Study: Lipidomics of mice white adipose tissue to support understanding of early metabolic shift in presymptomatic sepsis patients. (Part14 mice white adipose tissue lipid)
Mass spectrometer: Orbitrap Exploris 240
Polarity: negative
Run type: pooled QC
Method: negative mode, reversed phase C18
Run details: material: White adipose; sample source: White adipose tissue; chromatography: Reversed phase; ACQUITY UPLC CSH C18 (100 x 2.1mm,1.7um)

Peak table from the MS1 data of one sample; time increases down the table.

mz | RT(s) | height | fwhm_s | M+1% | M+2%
757.191 | 462 | 2.3e6 | 7 | 68 | -
792.531 | 462 | 6.6e5 | 8 | - | -
857.120 | 462 | 5.2e5 | 8 | - | -
718.143 | 462 | 3.6e5 | 5 | 31 | -
938.534 | 463 | 4.9e5 | 8 | - | -
668.066 | 463 | 3.8e5 | 7 | - | -
871.183 | 463 | 3.0e6 | 6 | 73 | -
505.051 | 463 | 2.0e6 | 7 | 46 | -
445.084 | 463 | 1.6e6 | 8 | 44 | 24
829.194 | 463 | 1.5e6 | 8 | 74 | 71
641.106 | 463 | 1.2e6 | 7 | 46 | 42
952.097 | 463 | 1.1e6 | 8 | - | -
900.119 | 463 | 1.1e6 | 8 | 77 | -
847.087 | 463 | 7.9e5 | 8 | 80 | 90
916.165 | 463 | 6.3e5 | 8 | 86 | 99
879.118 | 463 | 6.3e5 | 8 | - | -
668.199 | 463 | 4.4e5 | 5 | - | -
944.066 | 463 | 4.3e5 | 8 | - | -
943.069 | 463 | 4.0e5 | 7 | - | -
882.055 | 464 | 3.1e6 | 10 | 73 | -
820.189 | 464 | 2.3e6 | 8 | 72 | 59
870.547 | 464 | 1.7e6 | 10 | 49 | 17
759.190 | 464 | 1.2e6 | 7 | 56 | 26
932.517 | 464 | 1.1e6 | 10 | 50 | -
890.090 | 464 | 7.7e5 | 10 | 79 | -
668.216 | 464 | 4.9e5 | 5 | - | -
373.045 | 464 | 4.8e5 | 8 | - | -
669.214 | 464 | 3.8e5 | 6 | - | -
858.118 | 464 | 3.8e5 | 7 | 79 | -
828.196 | 464 | 3.7e5 | 7 | - | -
683.172 | 464 | 3.6e5 | 13 | - | -
942.068 | 465 | 4.0e5 | 8 | - | -
1000.504 | 465 | 5.1e5 | 9 | - | -
971.093 | 467 | 3.8e5 | 17 | - | -
206.973 | 468 | 2.0e6 | 16 | - | -
688.492 | 468 | 7.3e5 | 8 | 43 | -
219.845 | 469 | 4.0e5 | 13 | - | -
210.950 | 469 | 3.9e5 | 16 | - | -
256.955 | 469 | 3.5e5 | 16 | - | -
966.103 | 470 | 8.3e5 | 10 | 85 | 102
